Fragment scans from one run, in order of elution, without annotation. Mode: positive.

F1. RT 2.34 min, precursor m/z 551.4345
top, over 70%:
295.194, 551.434
high, 30 to 70%:
534.288
mid, 10 to 30%:
119.085, 313.203
low, up to 10%:
120.088, 134.069, 237.161, 238.171, 294.999, 310.138, 357.284, 414.192, 491.239

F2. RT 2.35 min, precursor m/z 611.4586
top, over 70%:
295.194, 551.435
mid, 10 to 30%:
280.238, 313.206, 558.468, 576.468, 594.481
low, up to 10%:
279.233, 355.213, 355.231, 404.368, 491.228, 569.442, 569.464

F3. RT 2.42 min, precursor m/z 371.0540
top, over 70%:
195.037, 371.058
high, 30 to 70%:
59.065, 116.967, 311.003
mid, 10 to 30%:
184.855, 268.260, 310.989, 313.176, 329.007, 329.020, 354.189

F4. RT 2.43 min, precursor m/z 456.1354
top, over 70%:
456.135
mid, 10 to 30%:
295.196, 359.052, 377.063, 443.120
low, up to 10%:
277.067, 281.095, 295.070, 313.205, 343.013, 355.218, 387.060, 415.112, 433.126

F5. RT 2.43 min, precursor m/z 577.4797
top, over 70%:
532.279
high, 30 to 70%:
577.482
mid, 10 to 30%:
119.085, 195.038, 321.218, 398.208, 559.468
low, up to 10%:
120.090, 133.066, 264.132, 397.196, 435.335, 531.261, 531.289

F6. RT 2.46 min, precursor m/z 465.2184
top, over 70%:
235.148, 331.147
high, 30 to 70%:
220.124
mid, 10 to 30%:
223.149, 225.069, 237.165, 465.213
low, up to 10%:
119.086, 131.083, 195.033, 281.107, 299.121, 313.139, 361.200

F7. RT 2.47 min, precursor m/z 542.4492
top, over 70%:
542.452
mid, 10 to 30%:
328.204, 329.206
low, up to 10%:
89.060, 133.086, 134.088, 177.113, 178.113, 327.200, 483.242, 489.431, 507.432, 525.354, 525.432

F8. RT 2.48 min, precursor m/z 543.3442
top, over 70%:
543.344
mid, 10 to 30%:
506.360
low, up to 10%:
104.108, 162.947, 323.224, 329.206, 330.207, 341.305, 459.214, 503.245, 506.292, 513.808, 526.433, 541.596

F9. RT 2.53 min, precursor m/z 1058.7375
top, over 70%:
1058.724
mid, 10 to 30%:
546.358, 1047.741
low, up to 10%:
482.327, 506.361, 524.371, 525.374, 538.391, 547.349, 562.316, 618.482, 717.424, 776.292, 805.011

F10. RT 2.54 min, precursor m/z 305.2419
top, over 70%:
305.243
mid, 10 to 30%:
113.062, 175.073

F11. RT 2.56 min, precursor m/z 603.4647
top, over 70%:
321.209, 603.465
mid, 10 to 30%:
339.223

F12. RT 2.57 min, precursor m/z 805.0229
top, over 70%:
522.311
high, 30 to 70%:
524.378, 543.346
mid, 10 to 30%:
104.111, 321.212, 522.826

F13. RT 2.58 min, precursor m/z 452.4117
top, over 70%:
239.149
high, 30 to 70%:
435.368
mid, 10 to 30%:
89.060, 133.086
low, up to 10%:
151.096, 177.112, 195.123

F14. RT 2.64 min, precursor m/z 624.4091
top, over 70%:
59.063, 562.320
high, 30 to 70%:
504.225
mid, 10 to 30%:
431.376, 465.177, 504.247, 506.290, 564.032, 571.475, 606.320, 607.448
low, up to 10%:
184.076, 561.484, 564.206

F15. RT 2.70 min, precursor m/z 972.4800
top, over 70%:
637.305
mid, 10 to 30%:
581.243, 654.332, 972.483
low, up to 10%:
525.180, 638.310

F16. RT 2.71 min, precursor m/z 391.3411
top, over 70%:
195.124
high, 30 to 70%:
149.024
mid, 10 to 30%:
89.063, 133.086, 151.099, 167.033
low, up to 10%:
107.071, 133.100, 197.045, 283.163, 356.282, 374.313

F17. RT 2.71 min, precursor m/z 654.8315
top, over 70%:
581.243, 637.305
high, 30 to 70%:
638.311
mid, 10 to 30%:
525.181, 582.248
low, up to 10%:
337.025, 393.088, 469.120, 526.184

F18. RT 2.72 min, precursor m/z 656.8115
top, over 70%:
639.313
high, 30 to 70%:
583.251
mid, 10 to 30%:
582.249, 637.305
low, up to 10%:
337.025, 525.181, 526.184, 527.188, 581.243, 584.252, 638.313, 640.316, 654.333, 656.812

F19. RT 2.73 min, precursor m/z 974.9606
top, over 70%:
637.307
high, 30 to 70%:
638.308, 659.287, 974.963
mid, 10 to 30%:
581.242, 639.311, 654.333
low, up to 10%:
525.175, 582.245, 583.251, 640.312, 655.335, 656.348, 966.451

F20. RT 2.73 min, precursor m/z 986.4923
top, over 70%:
637.307, 682.363
mid, 10 to 30%:
581.243, 654.333, 986.494
low, up to 10%:
525.181, 638.324, 659.291, 660.294, 675.257, 676.263, 683.368

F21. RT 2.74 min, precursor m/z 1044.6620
top, over 70%:
408.370
high, 30 to 70%:
391.342
mid, 10 to 30%:
195.123, 984.532, 1044.661
low, up to 10%:
581.261, 637.306, 974.929

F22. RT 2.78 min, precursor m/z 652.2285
top, over 70%:
635.289
low, up to 10%:
184.074, 579.227

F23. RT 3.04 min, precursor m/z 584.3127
top, over 70%:
539.255, 584.315
mid, 10 to 30%:
159.080, 483.195
low, up to 10%:
107.051, 175.016, 195.039, 231.077, 253.123, 371.055, 371.228, 372.057, 549.456, 567.454

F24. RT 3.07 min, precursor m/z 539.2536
top, over 70%:
539.257
mid, 10 to 30%:
159.081, 184.075, 522.410
low, up to 10%:
107.051, 131.084, 175.016, 357.062, 358.955, 418.946, 483.158, 483.188, 483.204, 521.380

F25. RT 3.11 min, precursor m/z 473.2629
top, over 70%:
473.266
mid, 10 to 30%:
59.063
low, up to 10%:
88.076, 116.971, 134.980, 195.035, 279.098

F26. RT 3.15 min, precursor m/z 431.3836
top, over 70%:
431.386
high, 30 to 70%:
237.082
mid, 10 to 30%:
195.037, 228.195, 244.191
low, up to 10%:
95.087, 116.969, 149.131, 173.133, 193.159, 226.179, 227.186, 228.214, 312.299

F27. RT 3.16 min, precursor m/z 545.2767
top, over 70%:
435.170
high, 30 to 70%:
545.275
mid, 10 to 30%:
183.040, 229.002, 379.111
low, up to 10%:
195.033

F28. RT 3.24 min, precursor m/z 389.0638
top, over 70%:
195.036
mid, 10 to 30%:
116.968, 329.241, 371.053
low, up to 10%:
134.977, 329.005, 389.064

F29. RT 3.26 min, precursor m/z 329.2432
top, over 70%:
97.066
high, 30 to 70%:
70.077, 269.191

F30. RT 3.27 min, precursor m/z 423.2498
top, over 70%:
341.198
high, 30 to 70%:
382.226, 423.247
mid, 10 to 30%:
170.993, 185.006, 359.207, 400.232
low, up to 10%:
155.031, 156.979, 158.997, 173.014, 181.050, 199.022, 241.067

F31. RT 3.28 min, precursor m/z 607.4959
top, over 70%:
323.227, 607.497
mid, 10 to 30%:
341.237
low, up to 10%:
413.265, 547.237, 549.349

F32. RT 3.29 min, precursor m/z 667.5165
top, over 70%:
667.519
high, 30 to 70%:
323.225, 607.495
mid, 10 to 30%:
309.211, 341.236
low, up to 10%:
323.254, 327.225, 359.237, 383.226, 383.250, 625.488, 625.513, 626.094, 650.438

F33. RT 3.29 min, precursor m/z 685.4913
top, over 70%:
685.489
mid, 10 to 30%:
327.289, 433.251, 644.498, 667.477
low, up to 10%:
219.175, 223.098, 343.197, 360.215, 400.208, 401.208, 401.233, 433.229, 565.310

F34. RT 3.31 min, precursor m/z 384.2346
top, over 70%:
384.237
mid, 10 to 30%:
324.227
low, up to 10%:
59.051, 107.050, 233.168, 288.933, 309.202, 323.215, 325.286, 341.223, 342.236, 366.232, 367.242, 367.268

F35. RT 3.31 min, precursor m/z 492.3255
top, over 70%:
363.173, 475.295
high, 30 to 70%:
251.044, 307.114, 419.232
mid, 10 to 30%:
433.281
low, up to 10%:
59.064, 125.000, 416.354, 457.314, 457.332, 475.192

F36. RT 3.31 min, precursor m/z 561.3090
top, over 70%:
217.018
mid, 10 to 30%:
561.316
low, up to 10%:
367.277, 367.297, 501.271, 543.473, 544.241

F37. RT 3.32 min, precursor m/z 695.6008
top, over 70%:
351.308
mid, 10 to 30%:
695.597
low, up to 10%:
59.063, 217.013, 217.025, 355.216, 411.053, 635.454, 678.539

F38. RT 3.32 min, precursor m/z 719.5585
top, over 70%:
659.285
mid, 10 to 30%:
659.315

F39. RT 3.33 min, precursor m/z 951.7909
top, over 70%:
667.517
mid, 10 to 30%:
607.494, 891.769, 951.789
low, up to 10%:
309.211, 323.228, 327.220, 341.235, 383.248, 685.536

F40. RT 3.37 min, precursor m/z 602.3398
top, over 70%:
217.018, 408.309
high, 30 to 70%:
221.173, 250.178
mid, 10 to 30%:
219.178, 266.175, 362.305, 384.190, 482.216, 542.259
low, up to 10%:
166.021, 206.153, 220.169, 542.224

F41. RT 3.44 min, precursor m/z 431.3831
top, over 70%:
237.083, 431.388
high, 30 to 70%:
195.036
mid, 10 to 30%:
116.968, 228.198, 244.192
low, up to 10%:
163.153, 175.146, 217.016, 227.159, 244.252, 312.293, 371.235, 413.342

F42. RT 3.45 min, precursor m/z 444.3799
top, over 70%:
444.379
high, 30 to 70%:
59.063
mid, 10 to 30%:
324.229
low, up to 10%:
250.179, 309.213, 310.209, 315.183, 323.229, 342.242, 384.250, 399.255, 409.342, 427.289, 427.314

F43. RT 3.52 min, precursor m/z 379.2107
top, over 70%:
326.236, 362.257
mid, 10 to 30%:
149.022, 214.956, 217.024, 251.202, 344.240, 379.209
low, up to 10%:
121.099, 274.979, 308.217, 308.230, 319.146, 319.187

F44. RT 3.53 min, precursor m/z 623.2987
top, over 70%:
623.302
mid, 10 to 30%:
59.062
low, up to 10%:
195.042, 560.475, 563.218

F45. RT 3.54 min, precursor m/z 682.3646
top, over 70%:
682.367
high, 30 to 70%:
637.339
low, up to 10%:
119.084, 133.067, 237.158, 307.123, 353.196, 411.190, 531.283, 545.227, 581.284, 637.288, 665.332, 665.355

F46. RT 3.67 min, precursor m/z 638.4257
top, over 70%:
603.373
high, 30 to 70%:
161.129, 239.237, 301.140, 582.229, 603.407
mid, 10 to 30%:
285.150, 347.149, 397.262, 565.250, 581.255, 582.256, 582.271, 629.968

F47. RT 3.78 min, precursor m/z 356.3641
top, over 70%:
59.063
high, 30 to 70%:
356.364
mid, 10 to 30%:
339.331
low, up to 10%:
59.087, 161.097, 227.133, 249.185, 253.142, 298.308, 339.161, 339.218

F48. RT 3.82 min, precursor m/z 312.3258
top, over 70%:
312.329
mid, 10 to 30%:
118.087, 256.262
low, up to 10%:
57.073, 60.083, 88.075, 195.041, 295.191, 295.223

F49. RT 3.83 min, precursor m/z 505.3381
top, over 70%:
505.342
high, 30 to 70%:
59.062
mid, 10 to 30%:
195.037, 447.384
low, up to 10%:
133.066, 146.105, 160.116, 177.113, 187.140, 188.156, 280.998, 338.211, 425.361, 496.870

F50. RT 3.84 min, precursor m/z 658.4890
top, over 70%:
658.490
mid, 10 to 30%:
177.092
low, up to 10%:
133.063, 133.070, 221.132, 459.264, 598.414, 613.434, 617.392, 641.413, 641.470

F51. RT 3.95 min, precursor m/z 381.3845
top, over 70%:
381.382
mid, 10 to 30%:
195.035, 240.989, 260.957, 321.197, 364.256
low, up to 10%:
172.948

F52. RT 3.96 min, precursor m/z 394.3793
top, over 70%:
59.063
high, 30 to 70%:
394.377
mid, 10 to 30%:
195.124, 377.319
low, up to 10%:
149.023, 150.028, 232.982, 251.000, 293.000, 377.339

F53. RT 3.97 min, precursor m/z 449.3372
top, over 70%:
59.062, 449.338
low, up to 10%:
99.127, 195.032, 283.149, 432.258

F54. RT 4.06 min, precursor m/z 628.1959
top, over 70%:
355.071, 371.102
high, 30 to 70%:
445.120, 628.195
mid, 10 to 30%:
223.064, 266.999, 281.050, 341.017, 429.090
low, up to 10%:
207.034, 297.083, 593.161, 611.168, 611.320

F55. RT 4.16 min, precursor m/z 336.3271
top, over 70%:
319.295
high, 30 to 70%:
301.295
mid, 10 to 30%:
57.073, 69.073

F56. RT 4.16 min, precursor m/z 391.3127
top, over 70%:
149.024
mid, 10 to 30%:
167.035
low, up to 10%:
71.087, 113.133, 279.160

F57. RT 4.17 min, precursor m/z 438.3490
top, over 70%:
239.150, 393.290, 438.351
high, 30 to 70%:
89.063, 133.088, 150.027, 421.357
mid, 10 to 30%:
71.087, 125.098, 149.024, 151.034, 195.041, 403.255
low, up to 10%:
59.065

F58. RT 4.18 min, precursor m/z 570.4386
top, over 70%:
570.439
high, 30 to 70%:
177.091
mid, 10 to 30%:
371.215
low, up to 10%:
89.060, 133.062, 217.140, 489.469, 507.496, 517.454, 517.474, 535.456, 535.483, 553.418, 553.479

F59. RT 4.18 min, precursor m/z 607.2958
top, over 70%:
413.266
high, 30 to 70%:
217.018
mid, 10 to 30%:
607.290
low, up to 10%:
195.044, 217.106

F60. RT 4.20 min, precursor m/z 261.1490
top, over 70%:
98.976
high, 30 to 70%:
159.035, 160.005
mid, 10 to 30%:
99.981, 140.002, 141.008, 141.041, 158.997, 159.969, 201.027, 226.181
low, up to 10%:
95.094, 160.035, 220.097

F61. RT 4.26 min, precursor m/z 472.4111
top, over 70%:
472.409
high, 30 to 70%:
59.063
mid, 10 to 30%:
352.262, 413.263, 455.244
low, up to 10%:
301.145, 351.253, 370.264, 409.251, 412.281, 414.274, 455.132, 455.296, 455.343

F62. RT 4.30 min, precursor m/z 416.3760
top, over 70%:
399.253, 416.374
mid, 10 to 30%:
199.073, 299.162, 399.327
low, up to 10%:
195.027, 236.976, 255.198, 302.142, 319.292, 371.228, 371.309, 381.334, 399.374

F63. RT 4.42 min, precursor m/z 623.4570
top, over 70%:
623.458
mid, 10 to 30%:
59.063, 563.299
low, up to 10%:
195.037, 343.243, 399.157, 400.155, 563.368, 588.505, 606.270, 606.289, 606.313, 606.336

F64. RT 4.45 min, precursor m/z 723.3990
top, over 70%:
723.409
low, up to 10%:
59.065, 173.160, 369.337, 411.193, 663.369, 682.223, 706.477

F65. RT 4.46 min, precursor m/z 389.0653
top, over 70%:
195.036
high, 30 to 70%:
116.968
mid, 10 to 30%:
371.054
low, up to 10%:
134.978, 152.990, 329.012, 389.065

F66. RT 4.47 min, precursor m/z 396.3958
top, over 70%:
59.063
high, 30 to 70%:
149.024, 396.392
mid, 10 to 30%:
101.061, 379.209
low, up to 10%:
87.046, 113.133, 119.072, 249.074, 261.144, 294.938, 379.256

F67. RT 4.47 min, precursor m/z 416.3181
top, over 70%:
399.250, 416.317
high, 30 to 70%:
135.079, 193.123, 287.162, 343.229, 399.194, 399.332
mid, 10 to 30%:
59.063, 191.143, 255.205, 299.157, 319.287, 398.272

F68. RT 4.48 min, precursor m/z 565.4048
top, over 70%:
565.403
high, 30 to 70%:
371.055
mid, 10 to 30%:
195.036, 329.010
low, up to 10%:
116.966, 133.103, 137.093, 195.110, 221.127, 283.200, 335.227, 419.302, 427.292, 485.338

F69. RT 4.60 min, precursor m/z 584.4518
top, over 70%:
584.452
high, 30 to 70%:
177.091
mid, 10 to 30%:
195.035, 371.207
low, up to 10%:
133.063, 196.037, 371.052, 372.054, 389.067, 390.069, 441.325, 469.345, 549.403, 567.420

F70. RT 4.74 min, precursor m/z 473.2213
top, over 70%:
417.159
high, 30 to 70%:
473.221
mid, 10 to 30%:
361.097
low, up to 10%:
147.021, 147.117, 165.031, 210.993, 229.003, 305.035, 335.177, 361.191

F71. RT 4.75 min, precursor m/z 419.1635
top, over 70%:
419.166
high, 30 to 70%:
149.024
mid, 10 to 30%:
57.074, 71.088, 85.103, 127.150, 293.176, 337.186
low, up to 10%:
167.039, 223.051, 273.215, 275.161, 307.024, 363.099

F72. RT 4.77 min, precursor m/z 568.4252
top, over 70%:
568.430
mid, 10 to 30%:
476.365
low, up to 10%:
119.084, 134.109, 144.093, 145.104, 197.144, 209.129, 211.152, 338.262, 368.368, 512.181, 533.449, 551.450

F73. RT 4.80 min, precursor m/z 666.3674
top, over 70%:
621.308, 666.366
mid, 10 to 30%:
509.183
low, up to 10%:
335.177, 433.153, 453.122, 565.246

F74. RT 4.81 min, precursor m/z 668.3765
top, over 70%:
623.315, 668.372
mid, 10 to 30%:
622.309
low, up to 10%:
510.186, 511.188, 567.252, 621.312, 627.312, 645.340

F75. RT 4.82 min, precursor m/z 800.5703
top, over 70%:
782.567, 800.579
mid, 10 to 30%:
184.074, 621.314
low, up to 10%:
638.321, 643.302, 719.287, 740.244

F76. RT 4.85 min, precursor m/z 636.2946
top, over 70%:
619.283
high, 30 to 70%:
621.303
mid, 10 to 30%:
337.156, 533.316, 565.248, 619.315, 621.323
low, up to 10%:
279.106, 321.166, 337.168, 509.184

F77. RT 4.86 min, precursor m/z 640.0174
top, over 70%:
623.315
high, 30 to 70%:
622.312
mid, 10 to 30%:
510.187, 511.190, 566.249, 567.253
low, up to 10%:
223.051, 279.114, 280.117, 335.176, 336.180, 454.125, 455.128, 509.183

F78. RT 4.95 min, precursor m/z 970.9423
top, over 70%:
621.313
mid, 10 to 30%:
509.187, 565.246, 638.335, 683.226, 970.929
low, up to 10%:
184.072, 565.269, 621.262, 643.300, 683.249, 776.588

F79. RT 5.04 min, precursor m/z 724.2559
top, over 70%:
683.231
high, 30 to 70%:
724.257
low, up to 10%:
667.199

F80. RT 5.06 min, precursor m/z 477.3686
top, over 70%:
477.367
high, 30 to 70%:
59.063
mid, 10 to 30%:
460.283
low, up to 10%:
195.037, 223.049, 261.105, 335.183, 356.944, 361.092, 380.343, 417.161

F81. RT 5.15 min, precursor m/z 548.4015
top, over 70%:
195.036
high, 30 to 70%:
548.399
mid, 10 to 30%:
116.968, 531.274
low, up to 10%:
119.085, 152.992, 451.362, 468.392, 530.384

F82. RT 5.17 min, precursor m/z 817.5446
top, over 70%:
817.544
high, 30 to 70%:
688.395
mid, 10 to 30%:
219.174, 470.231, 526.288, 632.332, 744.454, 800.518
low, up to 10%:
163.111, 179.105, 364.185, 576.267, 697.523, 713.489

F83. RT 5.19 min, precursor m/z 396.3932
top, over 70%:
59.063, 149.024
mid, 10 to 30%:
101.061, 379.192, 379.213
low, up to 10%:
71.084, 73.063, 113.131, 202.189, 249.074, 261.149, 342.184, 343.229, 379.259

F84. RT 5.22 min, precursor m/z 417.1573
top, over 70%:
357.250, 417.160
mid, 10 to 30%:
348.247
low, up to 10%:
147.117, 162.948, 215.148, 229.001, 271.203, 279.118, 335.172, 356.119, 357.761, 361.098, 366.256

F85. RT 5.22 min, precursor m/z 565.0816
top, over 70%:
371.055
mid, 10 to 30%:
195.037, 329.006, 565.077
low, up to 10%:
268.949, 311.005, 313.011, 353.048

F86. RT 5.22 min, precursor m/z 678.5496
top, over 70%:
678.553
mid, 10 to 30%:
184.074, 185.078, 186.078
low, up to 10%:
86.096, 125.007, 187.080, 660.546

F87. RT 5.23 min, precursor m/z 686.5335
top, over 70%:
675.540
high, 30 to 70%:
184.074, 638.454
mid, 10 to 30%:
514.467, 686.529
low, up to 10%:
86.096, 474.468, 514.436, 638.429, 638.492, 676.538, 676.567

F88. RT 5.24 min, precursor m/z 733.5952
top, over 70%:
675.544
mid, 10 to 30%:
184.074, 733.599

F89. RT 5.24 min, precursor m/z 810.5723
top, over 70%:
752.527
high, 30 to 70%:
810.582
mid, 10 to 30%:
184.073, 750.464
low, up to 10%:
521.262, 750.495, 774.516, 793.533

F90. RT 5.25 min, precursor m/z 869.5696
top, over 70%:
675.544
mid, 10 to 30%:
184.073, 869.570
low, up to 10%:
697.515

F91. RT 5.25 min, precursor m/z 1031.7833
top, over 70%:
1031.783
mid, 10 to 30%:
697.528, 698.524
low, up to 10%:
184.072, 492.498, 694.503, 694.532, 713.485, 713.502

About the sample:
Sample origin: Homo sapiens
This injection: treatment: before aromatase inhibitor therapy; method: positive mode; time: baseline; clinical group: stopped therapy within 6 months due to arthralgia; material: serum
Study: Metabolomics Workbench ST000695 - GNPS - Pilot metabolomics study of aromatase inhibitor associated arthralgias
